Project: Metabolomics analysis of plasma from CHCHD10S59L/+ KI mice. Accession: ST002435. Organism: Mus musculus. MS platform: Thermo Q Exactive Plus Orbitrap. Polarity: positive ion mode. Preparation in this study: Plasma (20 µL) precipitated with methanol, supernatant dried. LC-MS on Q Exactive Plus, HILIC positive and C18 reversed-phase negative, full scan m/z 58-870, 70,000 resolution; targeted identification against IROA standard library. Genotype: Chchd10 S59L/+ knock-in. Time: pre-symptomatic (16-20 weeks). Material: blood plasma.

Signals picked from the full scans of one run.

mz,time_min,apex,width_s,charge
188.036,10.98,4.7e5,5,-
550.315,10.98,9.2e5,4,1
671.203,10.98,6.9e5,3,1
482.253,10.99,5.2e5,3,-
680.416,10.99,4.3e5,3,1
260.125,10.99,4.2e5,3,-
219.086,10.99,2.3e6,5,1
147.077,10.99,7.2e5,3,-
61.041,10.99,6.6e5,3,-
280.079,10.99,5.1e5,5,1
191.091,10.99,4.6e5,3,-
471.114,10.99,5.7e5,3,1
84.045,10.99,4.5e5,49,-
136.112,10.99,3.8e5,100,-
104.108,11.00,2.5e6,1,-
114.067,11.00,8.4e5,6,-
204.124,11.00,8.3e5,2,-
130.050,11.00,6.8e5,2,-
170.118,11.00,4.4e5,2,-
566.311,11.00,1.1e6,8,-
279.171,11.00,5.7e5,4,-
229.155,11.01,1.9e6,41,1
114.056,11.01,6.0e5,9,-
433.158,11.01,2.3e6,4,1
145.098,11.01,1.8e6,6,1
75.027,11.01,1.7e6,5,1
99.092,11.01,5.6e5,5,-
74.061,11.02,7.6e5,34,-
201.124,11.02,7.4e5,3,-
584.069,11.02,5.4e5,4,-
778.162,11.02,4.5e5,3,-
262.140,11.02,5.1e5,25,-
172.080,11.02,4.7e5,4,-
560.091,11.02,4.4e5,3,-
567.314,11.02,4.4e5,7,-
190.085,11.02,4.3e5,5,-
218.080,11.03,1.8e6,6,-
564.295,11.03,9.0e5,6,1
511.818,11.03,5.1e5,3,2
511.057,11.03,5.1e5,4,-
151.023,11.03,4.4e5,4,-
130.050,11.03,4.2e5,5,-
83.061,11.03,1.5e6,3,1
496.341,11.03,1.3e6,2,1
167.053,11.03,5.2e5,4,-
215.067,11.04,4.9e5,6,-
74.097,11.04,6.6e5,2,-
61.041,11.04,6.4e5,2,-
345.022,11.04,4.6e5,4,-
303.024,11.05,8.1e5,8,1
348.013,11.05,7.9e5,9,-
498.357,11.05,4.8e5,3,1
70.066,11.06,5.2e5,4,-
294.102,11.06,6.2e5,8,-
348.022,11.06,5.1e5,8,-
160.061,11.06,4.4e5,10,-
113.964,11.07,4.0e5,12,-
182.986,11.08,8.0e5,22,-
336.193,11.08,6.3e5,4,1
300.025,11.08,4.7e5,8,1
131.082,11.08,3.9e5,4,-
173.093,11.08,1.2e6,16,-
598.337,11.08,3.9e5,9,-
691.014,11.09,1.7e6,8,1
708.041,11.09,6.8e5,8,-
154.991,11.09,3.9e5,9,-
61.041,11.11,6.5e5,5,-
132.077,11.13,1.3e6,3,-
70.066,11.13,5.4e5,18,-
130.050,11.13,3.7e5,3,-
592.327,11.13,7.9e5,12,1
568.326,11.14,8.6e5,6,1
291.120,11.14,5.9e5,42,-
61.041,11.16,5.5e5,1,-
652.384,11.17,6.1e5,3,1
464.242,11.17,3.7e5,3,1
384.216,11.17,1.2e6,3,1
61.041,11.19,6.0e5,2,-
590.311,11.19,1.3e6,12,1
338.157,11.19,5.5e5,21,-
552.331,11.19,4.8e5,5,1
132.077,11.22,1.7e6,1,-
130.050,11.22,5.6e5,6,-
245.114,11.22,5.3e5,4,1
205.083,11.23,1.9e6,5,1
61.041,11.24,6.8e5,3,-
244.130,11.25,5.9e5,3,1
61.041,11.26,6.4e5,2,-
283.141,11.28,1.7e6,3,1
61.041,11.29,5.8e5,2,-
454.222,11.29,4.9e5,8,-
72.082,11.30,4.8e5,22,-
468.237,11.30,4.3e5,3,1
88.076,11.30,1.8e6,213,-
568.326,11.32,1.7e6,4,1
496.341,11.33,5.4e5,1,-
440.242,11.34,6.9e5,4,1
198.088,11.35,1.3e6,4,1
480.237,11.35,1.1e6,4,-
61.041,11.35,6.2e5,3,-
604.409,11.36,1.2e6,4,1
496.341,11.36,7.1e5,1,-
151.036,11.36,6.6e5,6,-
61.041,11.37,5.9e5,2,-
74.097,11.38,8.7e5,22,-
223.989,11.38,4.5e5,9,-
81.046,11.38,4.4e5,2,-
217.155,11.38,7.7e5,4,1
61.041,11.39,6.7e5,2,-
132.066,11.41,7.4e5,1,-
590.311,11.42,6.3e5,5,1
266.656,11.42,4.3e5,3,2
162.113,11.42,2.3e6,3,1
104.108,11.42,2.1e6,2,1
204.124,11.42,6.7e5,1,-
130.050,11.42,5.3e5,8,-
509.336,11.42,5.3e5,3,1
170.118,11.42,3.8e5,6,-
138.055,11.43,1.1e6,3,1
61.041,11.43,6.8e5,1,-
111.056,11.43,5.2e5,3,-
102.055,11.43,6.7e5,2,-
275.661,11.43,5.3e5,3,-
450.227,11.44,1.0e6,4,1
86.061,11.44,6.6e5,74,-
151.116,11.45,4.2e5,156,-
132.066,11.45,1.4e6,3,-
144.983,11.45,8.7e5,5,-
151.036,11.45,4.6e5,2,-
74.097,11.46,8.1e5,1,-
102.055,11.46,6.0e5,1,-
143.082,11.47,1.4e6,5,1
247.093,11.47,6.0e5,7,-
83.061,11.47,1.9e6,72,-
102.055,11.47,6.3e5,1,-
112.076,11.47,6.0e5,34,-
480.237,11.48,3.8e5,4,1
496.341,11.49,7.6e5,1,1
151.036,11.49,4.8e5,25,-
550.315,11.50,6.0e5,4,-
114.092,11.50,5.8e5,36,-
102.056,11.50,5.2e5,2,-
448.211,11.50,7.5e5,6,1
466.222,11.50,4.3e5,6,1
124.087,11.51,4.4e5,46,-
205.119,11.51,3.8e5,9,-
152.071,11.52,8.9e5,5,1
178.087,11.52,5.1e5,5,-
504.829,11.52,4.1e5,4,1
566.311,11.53,5.1e5,8,1
61.041,11.53,6.1e5,4,-
74.061,11.55,5.7e5,114,-
112.076,11.55,5.2e5,1,-
132.077,11.56,1.8e6,2,-
216.064,11.57,7.7e5,4,-
175.108,11.57,4.5e5,5,-
438.227,11.59,1.6e6,4,1
144.102,11.59,9.3e5,3,-
119.090,11.59,6.7e5,117,-
112.076,11.59,5.6e5,15,-
114.092,11.59,5.0e5,13,-
70.066,11.59,4.8e5,32,-
130.050,11.59,3.8e5,4,-
104.108,11.60,1.8e6,2,1
367.993,11.61,5.7e5,54,-
462.227,11.62,5.8e5,4,1
61.041,11.63,6.2e5,9,-
212.104,11.64,2.5e6,4,1
100.076,11.64,4.8e5,113,-
286.141,11.64,5.1e5,5,1
496.341,11.65,5.0e5,1,1
442.222,11.65,1.9e6,4,1
132.077,11.66,1.3e6,4,-
608.322,11.68,5.3e5,9,1
204.124,11.74,3.7e5,1,-
198.088,11.76,5.2e5,5,-
141.066,11.77,1.9e6,4,1
74.097,11.77,8.8e5,148,-
61.041,11.79,6.4e5,18,-
132.077,11.80,1.8e6,1,1
162.113,11.80,1.7e6,1,-
138.055,11.80,7.4e5,1,-
204.124,11.80,5.0e5,1,-
434.195,11.83,5.4e5,5,-
428.206,11.86,7.0e5,3,1
440.242,11.87,5.6e5,3,1
112.076,11.89,5.3e5,20,-
72.082,11.89,4.3e5,13,-
129.066,11.94,4.0e5,28,-
424.211,11.95,2.4e6,4,1
482.779,11.97,5.1e5,4,2
440.242,11.97,3.7e5,3,1
570.342,11.98,1.0e6,39,1
104.108,11.99,1.9e6,2,-
132.077,11.99,1.6e6,2,1
162.113,11.99,1.4e6,2,1
138.055,11.99,6.7e5,2,1
204.124,11.99,5.1e5,2,-
81.046,11.99,3.9e5,2,-
295.177,12.00,5.2e5,6,-
212.103,12.03,1.4e6,4,1
114.092,12.03,5.2e5,10,-
438.226,12.04,4.2e5,3,1
468.237,12.05,1.4e6,4,1
241.155,12.05,7.0e5,41,1
70.066,12.05,4.3e5,3,-
147.077,12.07,8.6e5,5,1
130.050,12.07,4.2e5,6,-
298.102,12.07,3.9e5,4,-
204.124,12.08,3.8e5,2,-
229.130,12.11,7.8e5,6,1
315.153,12.11,7.3e5,4,-
496.795,12.11,4.9e5,6,2
262.104,12.11,3.9e5,5,-
476.291,12.13,1.9e6,6,-
474.782,12.15,1.3e6,8,2
271.130,12.16,1.4e6,5,-
305.146,12.19,8.6e5,3,1
112.076,12.19,5.1e5,5,-
132.077,12.20,1.0e6,2,1
138.055,12.20,4.6e5,2,-
61.041,12.21,6.3e5,15,-
469.789,12.22,1.3e6,8,2
204.124,12.30,3.8e5,1,-
482.779,12.34,7.9e5,5,2
461.774,12.35,4.4e5,7,-
441.758,12.35,1.2e6,11,2
112.076,12.36,5.7e5,7,-
476.779,12.37,4.3e5,5,2
565.327,12.39,4.2e5,3,1
414.190,12.40,6.5e5,4,1
162.113,12.42,1.0e6,1,-
144.102,12.42,6.4e5,2,-
204.124,12.42,3.8e5,1,-
248.114,12.42,1.6e6,3,1
288.156,12.43,5.1e5,6,-
130.050,12.43,1.2e6,6,1
112.076,12.43,5.1e5,14,-
408.180,12.44,1.1e6,5,1
496.341,12.44,9.9e5,1,1
296.259,12.44,5.2e5,1,1
455.774,12.46,2.0e6,5,2
184.170,12.48,4.6e5,5,1
440.750,12.48,3.8e5,9,-
483.787,12.49,5.8e5,7,2
162.113,12.52,1.6e6,2,1
132.077,12.52,1.3e6,4,1
144.102,12.52,1.0e6,4,1
223.989,12.52,7.4e5,4,-
138.055,12.52,6.8e5,3,-
303.885,12.52,6.5e5,1,-
204.124,12.52,5.8e5,1,-
81.046,12.52,4.4e5,5,-
186.957,12.52,3.9e5,2,-
422.195,12.52,1.4e6,4,1
315.153,12.52,7.9e5,5,1
196.061,12.52,5.9e5,4,1
475.771,12.55,5.7e5,5,2
477.281,12.57,3.9e5,10,1
441.758,12.57,1.7e6,7,2
461.756,12.57,4.1e5,6,2
476.779,12.60,6.8e5,10,1
462.763,12.60,6.0e5,5,2
428.746,12.61,4.8e5,9,-
489.769,12.63,1.1e6,8,2
122.072,12.67,2.3e6,5,1
144.048,12.67,1.1e6,5,1
114.092,12.68,5.2e5,41,-
469.771,12.70,5.6e5,12,-
288.156,12.70,3.7e5,5,-
230.151,12.71,2.2e6,4,1
266.161,12.71,2.1e6,4,1
244.166,12.71,6.1e5,5,-
440.750,12.72,4.5e5,8,2
448.260,12.74,3.8e5,14,-
394.164,12.76,6.3e5,5,-
447.758,12.78,6.7e5,15,-
112.076,12.80,5.4e5,15,-
435.753,12.80,1.0e6,13,-
438.190,12.84,5.1e5,5,1
86.061,12.85,5.7e5,40,-
455.756,12.85,3.8e5,6,2
462.764,12.85,9.6e5,9,-
328.153,12.86,6.7e5,4,1
463.265,12.86,5.7e5,8,2
408.180,12.87,6.2e5,4,1
114.092,12.87,4.9e5,2,-
244.166,12.92,8.5e5,5,1
114.092,12.92,4.6e5,4,-
384.179,12.93,8.4e5,5,1
273.131,12.93,6.3e5,7,1
112.076,12.94,5.3e5,10,-
132.077,12.97,6.3e5,2,-
104.108,12.98,1.3e6,2,-
162.113,12.98,6.5e5,2,-
168.077,13.05,5.4e5,26,-
461.756,13.05,4.0e5,3,2
112.076,13.06,5.2e5,5,-
140.144,13.06,4.4e5,2,1
287.147,13.07,1.0e6,14,-
162.113,13.08,7.0e5,2,1
112.076,13.14,4.7e5,1,-
205.083,13.15,5.9e5,12,-
95.061,13.15,1.3e6,6,1
61.041,13.15,6.5e5,63,-
217.155,13.17,3.7e5,6,-
332.146,13.18,9.1e5,4,1
435.753,13.18,4.5e5,9,-
382.164,13.19,9.6e5,4,-
86.061,13.20,5.6e5,6,-
132.077,13.20,5.6e5,1,-
114.092,13.20,5.2e5,15,-
401.214,13.20,3.7e5,4,-
400.211,13.22,1.9e6,4,-
244.166,13.22,7.0e5,6,1
420.753,13.22,5.7e5,3,2
112.076,13.22,5.5e5,5,-
130.050,13.22,2.2e6,8,1
369.214,13.23,4.6e5,8,-
359.008,13.23,8.2e5,10,-
191.103,13.23,4.8e5,7,-
293.099,13.24,7.9e5,7,1
112.076,13.24,4.9e5,2,-
287.147,13.24,6.1e5,5,-
355.012,13.25,2.2e6,10,1
113.108,13.25,4.5e5,6,1
357.009,13.27,1.2e6,10,-
230.151,13.27,3.9e5,5,1
114.092,13.28,5.2e5,7,-
427.743,13.31,5.5e5,10,-
93.045,13.33,3.8e5,3,-
297.007,13.33,3.7e5,8,1
61.041,13.33,6.7e5,2,-
372.143,13.33,3.9e5,4,1
162.113,13.34,2.0e6,1,-
303.885,13.34,1.4e6,1,-
144.102,13.34,1.3e6,1,1
204.124,13.34,8.2e5,1,-
186.957,13.34,6.5e5,1,-
128.951,13.34,5.1e5,1,-
158.962,13.34,4.5e5,1,-
170.118,13.34,4.4e5,1,-
99.056,13.34,4.0e5,1,-
143.082,13.34,3.7e5,2,-
223.989,13.35,1.4e6,1,-
132.077,13.35,1.2e6,1,1
114.067,13.35,1.1e6,1,-
138.055,13.35,9.1e5,1,1
81.046,13.35,7.6e5,1,-
200.973,13.35,6.1e5,1,-
494.813,13.35,5.8e5,1,-
97.040,13.35,5.5e5,1,-
111.056,13.35,5.5e5,11,-
160.134,13.35,5.3e5,1,-
113.072,13.35,5.2e5,1,-
471.797,13.35,5.0e5,2,-
158.118,13.35,4.5e5,2,-
184.986,13.35,4.3e5,1,-
74.072,13.35,4.2e5,1,-
139.988,13.35,4.0e5,1,-
182.962,13.35,3.7e5,1,-
69.046,13.35,3.7e5,2,-
159.077,13.35,3.7e5,1,-
61.041,13.35,6.3e5,1,-
93.045,13.36,5.7e5,3,-
95.061,13.38,7.0e5,11,1
332.146,13.38,9.4e5,4,1
61.041,13.38,6.3e5,2,-
273.109,13.39,4.3e5,5,-
157.074,13.39,7.8e5,8,-
461.756,13.40,6.0e5,5,2
274.140,13.40,4.8e5,8,1
178.059,13.40,6.0e5,6,-
114.092,13.40,5.5e5,11,-
74.061,13.40,5.2e5,6,-
72.082,13.40,4.7e5,83,-
93.045,13.41,5.5e5,2,1
413.745,13.41,5.2e5,4,2
384.179,13.41,4.2e5,4,1
112.076,13.42,5.6e5,14,-
86.061,13.42,5.4e5,12,-
372.250,13.42,5.1e5,4,-
147.113,13.43,5.9e5,5,-
370.164,13.44,5.1e5,6,1
61.041,13.45,6.7e5,8,-
119.090,13.45,5.0e5,14,1
303.885,13.46,1.5e6,1,-
162.113,13.46,1.4e6,2,1
144.102,13.46,8.5e5,2,1
132.077,13.46,7.6e5,3,-
223.989,13.46,6.2e5,2,-
138.055,13.46,5.9e5,2,-
204.124,13.46,5.4e5,2,-
128.951,13.46,4.2e5,2,-
112.076,13.52,5.1e5,2,1
265.192,13.53,5.4e5,6,-
61.041,13.53,6.4e5,2,-
368.148,13.53,5.7e5,5,-
86.061,13.53,5.0e5,4,-
74.061,13.54,6.1e5,5,-
